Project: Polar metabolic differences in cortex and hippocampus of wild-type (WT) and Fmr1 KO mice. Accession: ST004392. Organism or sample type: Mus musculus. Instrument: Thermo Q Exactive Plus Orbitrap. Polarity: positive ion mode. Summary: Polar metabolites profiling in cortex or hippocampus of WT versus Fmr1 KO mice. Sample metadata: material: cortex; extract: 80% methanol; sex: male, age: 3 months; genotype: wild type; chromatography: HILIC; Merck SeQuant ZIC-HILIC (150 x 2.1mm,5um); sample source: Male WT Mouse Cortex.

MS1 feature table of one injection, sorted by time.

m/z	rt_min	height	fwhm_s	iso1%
583.198	2.06	3.0e5	9	-
197.045	2.06	2.8e5	9	-
256.082	2.06	2.7e5	9	-
198.149	2.06	2.6e5	4	-
275.142	2.06	2.5e5	4	-
890.656	2.06	2.2e5	39	-
990.341	2.06	2.1e5	6	-
334.113	2.06	2.0e5	10	-
263.143	2.06	2.0e5	6	-
812.368	2.06	1.9e5	9	41
381.188	2.06	1.8e5	12	-
214.071	2.06	1.7e5	9	-
373.244	2.06	1.7e5	7	-
179.034	2.06	1.7e5	9	-
196.061	2.06	1.6e5	9	-
745.251	2.06	1.6e5	10	-
594.582	2.06	1.4e5	9	-
302.207	2.06	1.3e5	7	-
232.082	2.06	1.3e5	9	-
328.223	2.06	1.3e5	6	-
167.034	2.06	1.1e5	10	-
265.155	2.06	1.1e5	6	-
178.050	2.06	1.1e5	6	-
150.055	2.06	1.0e5	13	-
215.055	2.06	9.7e4	6	-
168.066	2.06	8.1e4	42	-
407.229	2.06	7.7e4	6	-
213.112	2.06	7.4e4	20	-
414.333	2.06	6.8e4	7	-
184.170	2.06	6.0e4	12	-
120.081	2.09	6.5e5	12	-
318.181	2.09	4.1e5	12	22
238.107	2.09	3.3e5	7	-
682.087	2.09	2.5e5	10	-
354.148	2.09	2.0e5	7	-
833.271	2.09	1.8e5	4	-
462.190	2.09	1.8e5	6	-
744.680	2.09	1.8e5	10	-
166.086	2.09	1.7e5	29	-
576.572	2.09	1.7e5	7	-
208.097	2.09	1.6e5	10	-
393.213	2.09	1.5e5	10	-
305.091	2.09	1.5e5	7	-
681.996	2.09	1.4e5	9	-
228.123	2.09	1.4e5	13	-
213.123	2.09	1.4e5	22	-
652.126	2.09	1.3e5	9	-
186.113	2.09	1.2e5	25	-
359.229	2.09	1.2e5	7	-
158.118	2.09	1.2e5	10	-
192.102	2.09	1.2e5	6	-
843.797	2.09	1.1e5	6	-
133.086	2.09	1.1e5	35	-
714.282	2.09	1.1e5	10	-
332.243	2.09	1.0e5	7	-
460.254	2.09	1.0e5	7	-
478.222	2.09	9.2e4	6	-
182.045	2.09	7.9e4	6	-
288.192	2.09	7.9e4	7	-
789.679	2.09	7.0e4	14	-
529.298	2.11	5.1e5	12	25
531.533	2.11	2.8e5	20	-
749.995	2.11	2.1e5	6	-
652.256	2.11	2.1e5	10	-
789.414	2.11	2.0e5	9	-
243.186	2.11	2.0e5	19	-
749.896	2.11	1.6e5	16	-
744.775	2.11	1.2e5	12	-
789.519	2.11	1.1e5	13	-
634.341	2.11	9.9e4	9	-
833.327	2.11	9.4e4	10	-
423.260	2.11	9.2e4	12	-
681.951	2.13	2.5e5	7	-
652.432	2.13	2.5e5	12	-
714.328	2.13	2.3e5	10	-
652.214	2.13	2.0e5	12	-
411.170	2.13	2.0e5	16	-
714.425	2.13	1.9e5	10	-
744.489	2.13	1.7e5	7	-
249.127	2.13	1.6e5	25	-
625.247	2.13	1.2e5	12	-
652.388	2.13	1.2e5	12	-
196.126	2.13	1.1e5	20	-
652.475	2.13	1.1e5	17	-
208.064	2.13	8.1e4	22	-
237.123	2.13	7.2e4	49	-
652.300	2.16	3.4e5	6	-
652.344	2.16	3.2e5	6	-
714.234	2.16	1.9e5	12	-
682.041	2.16	1.9e5	10	-
714.376	2.16	1.7e5	10	-
367.172	2.16	1.4e5	23	-
625.122	2.16	1.3e5	10	-
149.074	2.16	1.1e5	20	-
710.786	2.16	7.6e4	9	-
681.767	2.18	1.9e5	6	-
781.812	2.18	1.8e5	12	-
212.106	2.18	9.9e4	17	-
231.043	2.18	9.2e4	29	-
174.112	2.18	8.2e4	44	-
155.118	2.18	5.5e4	13	-
878.813	2.18	4.6e4	28	-
103.956	2.21	2.9e5	15	-
212.091	2.21	2.3e5	25	-
681.813	2.21	2.1e5	15	-
744.583	2.21	9.3e4	12	-
138.091	2.21	8.0e4	35	-
850.784	2.21	5.8e4	61	-
219.080	2.23	1.8e5	33	-
214.099	2.23	1.1e5	41	-
600.116	2.23	1.1e5	9	-
222.116	2.23	6.6e4	41	-
286.237	2.23	5.5e4	38	-
119.086	2.26	5.3e5	9	-
212.084	2.26	1.2e5	42	-
126.092	2.26	8.6e4	42	-
222.079	2.26	7.7e4	26	-
295.165	2.26	7.1e4	25	-
750.143	2.26	4.4e4	12	-
167.107	2.26	4.4e4	32	-
308.091	2.28	3.2e5	42	-
267.134	2.28	9.7e4	57	-
710.876	2.28	8.9e4	13	-
141.102	2.28	5.7e4	36	-
199.169	2.28	5.0e4	39	-
195.088	2.28	4.0e4	22	-
195.113	2.28	3.6e4	15	-
111.117	2.28	3.3e4	33	-
275.106	2.30	2.2e5	47	-
146.165	2.30	6.7e4	42	-
736.575	2.30	5.5e4	16	-
156.077	2.30	4.8e4	31	-
136.084	2.30	4.1e4	29	-
852.798	2.30	3.3e4	16	-
185.111	2.33	7.3e5	6	-
530.530	2.33	4.5e5	6	44
264.268	2.33	3.4e5	6	-
73.077	2.33	2.9e5	6	-
183.186	2.33	2.6e5	7	-
114.128	2.33	2.5e5	6	-
172.112	2.33	2.2e5	7	-
243.186	2.33	2.2e5	4	-
143.118	2.33	1.5e5	6	-
112.051	2.33	1.3e5	16	-
131.064	2.33	1.1e5	15	-
124.076	2.33	8.4e4	39	-
206.154	2.33	7.7e4	46	-
215.978	2.33	7.4e4	13	-
109.076	2.33	6.7e4	28	-
130.123	2.33	6.5e4	28	-
140.082	2.33	5.0e4	31	-
198.185	2.33	4.4e4	32	-
120.066	2.33	4.3e4	10	-
180.138	2.33	4.2e4	31	-
187.107	2.33	4.0e4	32	-
137.096	2.33	3.7e4	16	-
247.111	2.33	3.2e4	10	-
212.086	2.35	1.3e5	23	-
284.961	2.35	6.7e4	41	-
174.076	2.35	4.0e4	20	-
119.086	2.38	5.0e5	9	-
89.060	2.38	1.7e5	54	-
162.058	2.38	1.3e5	39	-
147.076	2.38	4.8e4	26	-
276.109	2.38	3.7e4	9	-
136.022	2.40	6.4e5	55	8
141.091	2.40	6.4e4	39	-
330.202	2.40	5.2e4	23	-
107.086	2.40	4.6e4	31	-
242.175	2.40	3.9e4	20	-
851.788	2.40	3.8e4	16	-
186.185	2.40	2.8e4	13	-
137.060	2.43	4.6e4	35	-
627.534	2.43	4.6e4	25	-
180.067	2.43	3.0e4	12	-
103.956	2.45	3.1e5	6	-
144.102	2.45	7.4e4	39	-
941.974	2.45	6.0e4	25	-
175.131	2.45	5.3e4	36	-
116.062	2.45	5.0e4	28	-
123.117	2.45	4.5e4	31	-
83.061	2.47	2.9e5	25	-
131.162	2.47	1.0e5	46	-
156.102	2.47	7.5e4	44	-
104.053	2.47	4.4e4	23	-
297.088	2.47	3.9e4	13	-
279.231	2.47	3.7e4	10	-
366.212	2.47	3.7e4	22	-
206.067	2.47	3.5e4	9	-
232.191	2.50	2.0e5	52	-
192.069	2.50	1.8e5	36	-
213.094	2.50	9.1e4	51	-
215.094	2.50	6.4e4	39	-
206.048	2.50	5.0e4	23	-
100.040	2.50	3.1e4	13	-
151.096	2.52	5.9e5	36	8
255.065	2.52	6.7e4	23	-
941.473	2.52	6.6e4	32	-
169.097	2.52	6.5e4	36	-
95.050	2.52	3.9e4	17	-
225.196	2.52	3.6e4	10	-
255.232	2.52	3.6e4	12	-
168.138	2.52	3.5e4	12	-
143.082	2.52	3.3e4	16	-
258.170	2.52	3.0e4	13	-
119.086	2.55	5.9e5	7	-
107.071	2.55	8.0e4	49	-
128.954	2.55	5.0e4	32	-
85.051	2.55	4.1e4	22	-
176.093	2.55	4.0e4	20	-
93.041	2.55	3.4e4	16	-
118.083	2.55	3.3e4	12	-
199.217	2.55	3.0e4	15	-
202.107	2.57	4.1e4	28	-
278.248	2.57	3.2e4	22	-
224.914	2.60	3.3e5	4	-
298.347	2.60	1.1e5	52	-
154.086	2.60	9.6e4	47	-
140.011	2.60	6.6e4	39	-
149.060	2.60	5.5e4	36	-
125.082	2.60	3.9e4	22	-
122.081	2.62	2.7e5	47	-
100.076	2.62	2.3e5	41	-
316.284	2.62	8.4e4	35	-
243.088	2.62	8.1e4	32	-
286.958	2.62	6.9e4	42	-
146.081	2.62	5.4e4	31	-
149.096	2.62	5.1e4	31	-
139.075	2.62	3.9e4	22	-
76.076	2.62	3.5e4	15	-
212.091	2.64	1.7e5	9	-
133.076	2.64	9.5e4	19	-
277.199	2.64	8.2e4	57	-
159.157	2.64	7.5e4	48	-
161.096	2.64	7.2e4	51	-
126.066	2.64	6.7e4	35	-
220.133	2.64	5.0e4	29	-
152.107	2.64	4.9e4	33	-
112.076	2.64	4.2e4	28	-
152.057	2.64	3.8e4	25	-
128.144	2.64	3.6e4	13	-
251.054	2.64	3.3e4	13	-
264.268	2.67	3.0e5	22	-
206.139	2.67	1.8e5	35	-
114.055	2.67	6.5e4	32	-
251.200	2.67	5.5e4	38	-
86.006	2.67	5.4e4	36	-
546.524	2.67	5.1e4	12	-
140.070	2.67	5.1e4	29	-
118.082	2.67	4.9e4	31	-
182.009	2.67	4.3e4	20	-
234.185	2.67	4.3e4	26	-
168.077	2.67	3.8e4	12	-
773.944	2.67	3.8e4	26	-
550.628	2.67	3.6e4	7	-
198.055	2.67	3.4e4	10	-
152.082	2.67	2.8e4	15	-
119.086	2.69	4.5e5	9	-
124.052	2.69	2.2e5	4	-
127.039	2.69	9.8e4	22	-
400.244	2.69	6.8e4	38	-
168.123	2.69	6.7e4	31	-
236.028	2.69	5.8e4	10	-
139.087	2.69	3.6e4	22	-
223.108	2.72	4.7e4	19	-
302.196	2.72	4.4e4	28	-
133.032	2.72	4.2e4	25	-
201.123	2.72	3.8e4	20	-
354.409	2.72	3.7e4	26	-
296.043	2.72	3.5e4	13	-
277.118	2.72	3.2e4	13	-
168.069	2.74	3.8e5	16	-
73.077	2.74	3.2e5	6	-
213.138	2.74	1.2e5	22	-
229.170	2.74	1.0e5	13	-
127.087	2.74	8.6e4	30	-
101.108	2.74	8.1e4	20	-
129.139	2.74	7.4e4	20	-
122.060	2.74	6.1e4	13	-
136.112	2.74	5.8e4	28	-
129.066	2.74	5.2e4	17	-
244.190	2.74	5.2e4	13	-
298.274	2.74	5.1e4	10	-
115.055	2.74	3.9e4	16	-
103.055	2.74	2.6e4	16	-
299.100	2.76	1.2e5	28	-
187.097	2.76	5.6e4	35	-
382.041	2.76	5.4e4	10	-
81.070	2.76	4.9e4	36	-
180.067	2.76	3.6e4	12	-
224.914	2.79	4.9e5	12	-
160.097	2.79	7.5e4	33	-
128.071	2.81	1.2e5	44	-
117.055	2.81	7.4e4	12	-
219.174	2.81	5.0e4	41	-
316.186	2.81	4.7e4	30	-
105.954	2.84	5.1e5	6	-
226.912	2.84	4.4e5	6	-
90.092	2.84	3.8e5	10	-
278.038	2.84	3.7e5	6	-
280.036	2.84	1.6e5	7	-
368.425	2.84	9.4e4	26	-
204.069	2.84	7.8e4	33	-
297.242	2.84	7.1e4	22	-
198.112	2.84	7.0e4	36	-
663.453	2.84	6.7e4	23	-
232.169	2.84	6.3e4	36	-
82.066	2.84	4.3e4	28	-
130.086	2.86	3.2e5	46	-
134.081	2.86	1.6e5	36	-
237.196	2.86	8.7e4	46	-
164.082	2.86	7.8e4	14	-
261.121	2.86	7.1e4	17	-
99.056	2.86	6.8e4	36	-
206.067	2.86	6.7e4	12	-
118.069	2.88	1.4e5	35	-
98.072	2.88	1.2e5	23	-
72.045	2.88	9.4e4	9	-
132.089	2.88	9.0e4	74	-
120.102	2.88	7.4e4	29	-
113.071	2.88	7.3e4	42	-
304.212	2.88	6.5e4	22	-
191.164	2.88	5.9e4	44	-
115.087	2.91	2.7e5	7	-
131.064	2.91	2.6e5	4	-
114.128	2.91	2.6e5	7	-
97.076	2.91	2.6e5	33	-
99.092	2.91	1.7e5	10	-
127.123	2.91	1.2e5	10	-
168.066	2.91	1.1e5	6	-
121.029	2.91	9.6e4	9	-
188.129	2.91	7.8e4	39	-
229.155	2.91	6.6e4	16	-
221.017	2.93	9.0e4	14	-
142.123	2.93	7.7e4	36	-
98.060	2.93	7.1e4	46	-
123.012	2.96	3.8e5	16	-
116.053	2.96	1.2e5	38	-
279.101	2.96	9.6e4	45	-
105.074	2.96	8.0e4	52	-
97.148	2.96	5.5e4	9	-
125.056	2.98	2.5e5	22	-
123.100	3.00	5.3e5	17	-
79.042	3.00	2.8e5	14	-
344.181	3.00	1.3e5	62	-
131.118	3.00	1.1e5	29	-
78.034	3.03	3.0e5	20	-
183.186	3.03	2.6e5	39	-
112.051	3.03	2.2e5	9	-
79.022	3.03	1.8e5	16	-
85.076	3.03	1.7e5	14	-
357.213	3.03	6.5e4	45	-
96.045	3.05	6.8e5	26	-
119.060	3.08	6.7e5	22	-
120.066	3.10	1.6e5	17	-
84.081	3.10	1.5e5	9	-
131.162	3.10	1.4e5	38	-
123.066	3.12	6.1e5	22	-
105.045	3.12	2.3e5	20	-
154.050	3.12	2.2e5	26	-
150.027	3.12	1.6e5	56	-
326.207	3.12	1.2e5	90	-
119.086	3.15	4.2e5	10	-
284.331	3.15	2.8e5	61	-
123.031	3.15	2.4e5	16	-
192.138	3.15	1.4e5	55	-
88.077	3.15	8.9e4	9	-
167.093	3.17	5.1e5	20	-
150.058	3.20	1.1e5	12	-
138.055	3.20	1.1e5	39	-
316.284	3.20	9.1e4	52	-
193.122	3.20	7.1e4	33	-
144.065	3.22	5.3e5	39	-
170.092	3.22	3.9e5	22	-
123.045	3.22	2.1e5	12	-
154.069	3.22	1.5e5	26	-
340.393	3.22	9.6e4	90	-
161.092	3.24	4.2e5	25	-
203.139	3.24	3.0e5	33	-
312.362	3.24	6.1e4	30	-
302.196	3.24	6.0e4	12	-
73.077	3.27	3.2e5	6	-
74.072	3.27	2.2e5	9	-
125.071	3.27	1.8e5	39	-
243.185	3.27	1.6e5	9	-
131.064	3.27	1.3e5	10	-
152.071	3.27	1.1e5	52	-
156.042	3.27	1.1e5	10	-
199.108	3.27	9.3e4	19	-
151.087	3.27	7.4e4	35	-
186.076	3.27	7.1e4	30	-
109.076	3.27	6.3e4	36	-
108.081	3.27	6.0e4	9	-
253.216	3.27	5.6e4	26	-
81.070	3.27	5.4e4	28	-
143.081	3.27	5.3e4	40	-
195.088	3.27	5.0e4	9	-
433.151	3.27	4.7e4	14	-
85.011	3.27	4.1e4	16	-
529.297	3.29	1.5e5	39	-
